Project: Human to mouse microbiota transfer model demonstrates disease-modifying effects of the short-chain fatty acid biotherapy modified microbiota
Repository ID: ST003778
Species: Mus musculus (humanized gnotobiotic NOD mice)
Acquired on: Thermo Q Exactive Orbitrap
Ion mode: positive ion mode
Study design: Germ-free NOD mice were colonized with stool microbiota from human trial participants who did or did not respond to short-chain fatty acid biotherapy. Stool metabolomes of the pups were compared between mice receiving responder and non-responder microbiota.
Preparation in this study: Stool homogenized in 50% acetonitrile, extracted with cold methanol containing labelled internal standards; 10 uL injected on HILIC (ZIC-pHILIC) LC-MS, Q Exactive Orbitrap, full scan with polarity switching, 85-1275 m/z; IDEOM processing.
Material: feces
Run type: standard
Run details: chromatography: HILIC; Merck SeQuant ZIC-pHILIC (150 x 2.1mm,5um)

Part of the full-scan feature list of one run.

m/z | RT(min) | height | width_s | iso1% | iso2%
453.846 | 6.63 | 8.5e5 | 210 | - | -
206.139 | 6.67 | 8.1e5 | 9 | - | -
181.098 | 6.69 | 2.4e6 | 10 | 11 | 6
222.136 | 6.72 | 1.8e6 | 7 | 11 | -
139.039 | 6.73 | 3.7e6 | 12 | 9 | -
260.186 | 6.73 | 1.3e6 | 7 | - | -
197.093 | 6.75 | 1.9e6 | 12 | - | -
157.036 | 6.76 | 1.5e8 | 7 | 4 | 9
146.060 | 6.76 | 4.6e6 | 9 | 11 | -
120.048 | 6.76 | 4.0e6 | 12 | - | -
269.114 | 6.76 | 8.6e5 | 14 | - | -
96.048 | 6.76 | 8.4e5 | 9 | - | -
304.300 | 6.78 | 2.7e6 | 56 | 26 | -
101.003 | 6.78 | 2.0e6 | 10 | - | -
161.071 | 6.78 | 1.0e6 | 10 | 16 | -
157.025 | 6.79 | 8.3e5 | 8 | - | -
157.049 | 6.79 | 8.2e5 | 8 | - | -
212.993 | 6.79 | 7.8e5 | 11 | - | -
190.123 | 6.79 | 7.7e5 | 11 | - | -
304.176 | 6.81 | 2.3e7 | 12 | 16 | 3
208.134 | 6.81 | 7.4e6 | 13 | 15 | -
123.056 | 6.86 | 2.9e6 | 10 | 9 | -
287.055 | 6.89 | 9.7e7 | 24 | 17 | 2
140.082 | 6.95 | 9.5e5 | 4 | - | -
124.097 | 6.98 | 2.3e6 | 9 | 6 | -
107.070 | 6.98 | 1.5e6 | 10 | - | -
188.129 | 6.99 | 8.1e5 | 16 | - | -
189.079 | 7.01 | 1.6e6 | 18 | - | -
166.050 | 7.03 | 1.2e6 | 15 | 11 | -
131.069 | 7.04 | 1.6e6 | 16 | - | -
190.087 | 7.09 | 5.8e7 | 15 | 12 | 1
130.065 | 7.09 | 1.6e7 | 15 | - | -
172.076 | 7.09 | 2.0e6 | 15 | 15 | -
318.161 | 7.13 | 1.5e6 | 54 | - | -
178.054 | 7.13 | 1.1e6 | 20 | - | -
210.134 | 7.15 | 9.8e5 | 20 | - | -
150.059 | 7.16 | 1.0e6 | 18 | - | -
321.109 | 7.37 | 7.5e5 | 20 | - | -
134.097 | 7.38 | 1.7e6 | 25 | - | -
100.076 | 7.40 | 2.2e6 | 12 | 6 | -
215.092 | 7.41 | 1.8e6 | 16 | - | -
192.139 | 7.43 | 2.4e7 | 25 | 14 | 1
195.066 | 7.49 | 2.4e6 | 16 | 15 | -
177.055 | 7.51 | 1.0e6 | 16 | 13 | -
170.061 | 7.53 | 7.4e6 | 14 | 13 | -
188.071 | 7.54 | 2.4e7 | 14 | 12 | -
290.160 | 7.57 | 1.4e7 | 14 | 14 | 3
139.051 | 7.62 | 7.9e5 | 18 | 9 | -
151.062 | 7.70 | 1.0e6 | 13 | - | -
165.055 | 7.80 | 7.6e5 | 16 | - | -
202.181 | 7.84 | 2.9e6 | 25 | - | -
134.081 | 7.84 | 1.8e6 | 13 | - | -
124.022 | 7.84 | 1.2e6 | 5 | - | -
121.051 | 7.87 | 3.5e7 | 13 | 6 | -
341.764 | 7.88 | 9.7e5 | 888 | - | -
124.030 | 7.90 | 2.8e6 | 13 | - | -
213.066 | 7.90 | 2.3e6 | 23 | 16 | -
136.076 | 7.90 | 8.5e5 | 522 | - | -
183.077 | 7.91 | 1.4e6 | 15 | - | -
599.403 | 7.91 | 8.5e5 | 191 | - | -
124.040 | 7.93 | 3.1e8 | 13 | 6 | -
276.728 | 7.93 | 1.5e6 | 902 | - | -
124.057 | 7.96 | 1.4e6 | 7 | - | -
125.037 | 7.96 | 8.8e5 | 14 | - | -
124.002 | 7.96 | 7.7e5 | 12 | - | -
124.052 | 7.98 | 1.3e6 | 5 | - | -
168.066 | 8.01 | 4.1e7 | 15 | 9 | 1
150.055 | 8.01 | 1.4e7 | 16 | 10 | -
273.108 | 8.01 | 1.1e6 | 13 | 16 | -
123.117 | 8.02 | 1.3e6 | 12 | - | -
193.123 | 8.02 | 8.0e5 | 12 | - | -
229.144 | 8.04 | 1.5e7 | 12 | 14 | 1
251.126 | 8.04 | 1.2e7 | 13 | 14 | 2
165.128 | 8.04 | 9.5e6 | 12 | 11 | -
246.170 | 8.04 | 6.2e6 | 12 | 11 | -
211.133 | 8.04 | 6.1e6 | 12 | 12 | -
147.117 | 8.04 | 4.8e6 | 12 | 13 | 3
183.139 | 8.04 | 3.1e6 | 12 | 12 | -
124.055 | 8.04 | 1.1e6 | 5 | - | -
267.100 | 8.04 | 1.1e6 | 12 | 16 | -
295.090 | 8.05 | 8.6e5 | 12 | - | -
462.214 | 8.07 | 9.3e5 | 12 | - | -
350.135 | 8.13 | 1.1e6 | 16 | 19 | -
232.155 | 8.15 | 1.4e6 | 14 | 11 | -
165.066 | 8.18 | 1.6e6 | 15 | - | -
184.097 | 8.23 | 1.6e6 | 15 | 13 | -
143.034 | 8.24 | 7.5e7 | 21 | 7 | 1
104.071 | 8.32 | 1.2e6 | 107 | - | -
304.176 | 8.61 | 5.3e6 | 13 | - | -
146.981 | 8.61 | 1.4e6 | 479 | 7 | -
231.134 | 8.64 | 2.6e6 | 13 | 13 | -
305.179 | 8.66 | 8.0e5 | 14 | 22 | -
156.156 | 8.66 | 7.7e5 | 7 | - | -
156.125 | 8.67 | 9.2e5 | 17 | - | -
156.160 | 8.69 | 8.0e5 | 11 | - | -
330.060 | 8.71 | 1.8e6 | 14 | 11 | -
156.149 | 8.71 | 8.0e5 | 16 | - | -
156.139 | 8.74 | 1.2e8 | 22 | 10 | -
98.096 | 8.74 | 2.2e6 | 21 | 9 | -
130.159 | 9.02 | 1.5e7 | 37 | 9 | -
196.061 | 9.04 | 3.9e7 | 12 | 10 | 1
121.029 | 9.04 | 1.5e7 | 12 | 8 | -
234.078 | 9.04 | 5.3e6 | 24 | 10 | 4
211.106 | 9.04 | 3.2e6 | 17 | - | -
218.043 | 9.04 | 2.9e6 | 12 | 10 | -
113.060 | 9.04 | 1.7e6 | 12 | - | -
240.025 | 9.04 | 1.1e6 | 14 | - | -
171.063 | 9.04 | 9.0e5 | 13 | - | -
227.678 | 9.04 | 8.5e5 | 44 | - | -
149.081 | 9.06 | 1.7e6 | 12 | 7 | -
250.051 | 9.06 | 1.5e6 | 17 | - | -
131.071 | 9.06 | 8.0e5 | 13 | - | -
189.124 | 9.12 | 1.1e7 | 19 | 9 | 1
150.113 | 9.12 | 2.7e6 | 17 | - | -
146.082 | 9.13 | 3.8e7 | 13 | 6 | 1
86.060 | 9.13 | 6.4e6 | 13 | 5 | -
128.071 | 9.13 | 2.9e6 | 13 | 8 | 5
104.071 | 9.13 | 1.7e6 | 42 | - | -
177.103 | 9.17 | 4.9e6 | 25 | - | -
160.076 | 9.17 | 8.0e5 | 23 | - | -
136.062 | 9.23 | 2.9e6 | 14 | - | -
373.234 | 9.37 | 1.6e7 | 151 | - | -
141.114 | 9.37 | 3.7e6 | 257 | - | -
374.237 | 9.44 | 3.6e6 | 124 | 18 | -
171.113 | 9.45 | 3.7e6 | 384 | - | -
149.046 | 9.45 | 2.9e6 | 15 | - | -
349.265 | 9.45 | 1.4e6 | 100 | 46 | -
188.055 | 9.47 | 9.7e6 | 18 | - | -
167.070 | 9.47 | 5.2e6 | 15 | - | -
204.029 | 9.47 | 2.2e6 | 18 | 11 | -
166.073 | 9.48 | 3.2e8 | 15 | 6 | -
331.138 | 9.48 | 3.6e6 | 11 | 12 | -
353.120 | 9.48 | 8.5e5 | 12 | - | -
166.100 | 9.52 | 1.4e6 | 11 | - | -
166.092 | 9.52 | 1.0e6 | 16 | - | -
166.054 | 9.53 | 1.5e6 | 10 | - | -
166.084 | 9.55 | 1.8e6 | 16 | - | -
124.051 | 9.55 | 7.9e5 | 15 | - | -
166.058 | 9.56 | 2.1e6 | 17 | - | -
161.012 | 9.58 | 3.2e6 | 13 | 7 | 33
190.108 | 9.72 | 8.8e5 | 193 | - | -
208.134 | 10.03 | 3.2e6 | 29 | 17 | -
194.049 | 10.11 | 1.7e6 | 12 | 8 | -
341.130 | 10.23 | 1.1e6 | 17 | - | -
445.061 | 10.25 | 1.1e6 | 14 | - | -
341.087 | 10.26 | 1.6e8 | 16 | 17 | 3
363.069 | 10.26 | 1.0e7 | 21 | 18 | 4
379.043 | 10.26 | 2.3e6 | 23 | - | -
358.114 | 10.26 | 8.1e5 | 15 | - | -
179.034 | 10.28 | 1.5e7 | 16 | 10 | 1
404.096 | 10.28 | 8.7e5 | 20 | 24 | -
130.050 | 10.51 | 9.4e5 | 12 | 9 | -
144.081 | 10.53 | 1.3e6 | 39 | - | -
239.107 | 10.56 | 2.4e6 | 15 | - | -
231.150 | 10.61 | 1.2e7 | 41 | - | -
232.153 | 10.69 | 2.0e6 | 39 | - | -
192.139 | 10.77 | 1.8e7 | 42 | 14 | -
152.037 | 10.83 | 9.7e5 | 5 | - | -
312.068 | 10.85 | 1.0e6 | 15 | - | -
152.057 | 10.86 | 9.7e7 | 16 | 5 | -
212.096 | 10.86 | 7.8e7 | 308 | 8 | 4
268.104 | 10.86 | 7.0e7 | 16 | 11 | 1
306.075 | 10.86 | 1.6e6 | 18 | 13 | -
135.030 | 10.86 | 1.3e6 | 15 | - | -
194.085 | 10.86 | 9.1e5 | 246 | - | -
153.054 | 10.88 | 1.7e6 | 16 | - | -
290.086 | 10.90 | 2.3e7 | 18 | 12 | 2
306.060 | 10.90 | 7.1e6 | 21 | 14 | -
501.175 | 10.90 | 1.2e6 | 13 | 29 | -
234.078 | 10.91 | 8.0e6 | 33 | - | -
235.082 | 10.97 | 1.3e6 | 19 | - | -
164.057 | 11.01 | 1.9e6 | 13 | 6 | -
186.039 | 11.04 | 1.3e6 | 13 | - | -
118.086 | 11.07 | 2.9e6 | 15 | - | -
262.129 | 11.21 | 1.1e6 | 13 | 13 | -
262.108 | 11.23 | 7.8e5 | 13 | 23 | -
139.051 | 11.24 | 2.4e6 | 14 | - | -
138.055 | 11.50 | 1.6e6 | 12 | 12 | -
127.073 | 11.56 | 1.8e6 | 16 | - | -
115.087 | 11.58 | 6.1e7 | 28 | 6 | -
155.054 | 11.69 | 1.4e6 | 13 | - | -
340.260 | 11.70 | 5.9e7 | 938 | 42 | -
169.098 | 11.70 | 1.7e7 | 501 | - | -
194.118 | 11.70 | 3.2e6 | 256 | - | -
104.071 | 11.70 | 2.4e6 | 155 | - | -
475.326 | 11.70 | 1.2e6 | 124 | 25 | -
170.101 | 11.80 | 1.5e6 | 469 | - | -
318.900 | 11.80 | 9.1e5 | 291 | - | -
127.060 | 11.83 | 1.1e6 | 8 | - | -
122.072 | 11.83 | 7.5e5 | 13 | - | -
127.067 | 11.86 | 1.6e6 | 9 | - | -
127.032 | 11.86 | 1.1e6 | 7 | - | -
127.038 | 11.86 | 7.5e5 | 10 | - | -
291.087 | 11.88 | 1.2e6 | 33 | 21 | -
128.048 | 11.88 | 1.1e6 | 13 | - | -
127.050 | 11.89 | 1.5e8 | 13 | 5 | -
274.911 | 11.89 | 1.2e6 | 285 | - | -
127.058 | 11.92 | 8.4e5 | 12 | - | -
340.882 | 11.95 | 8.5e5 | 244 | - | -
178.123 | 11.95 | 8.4e5 | 51 | 18 | -
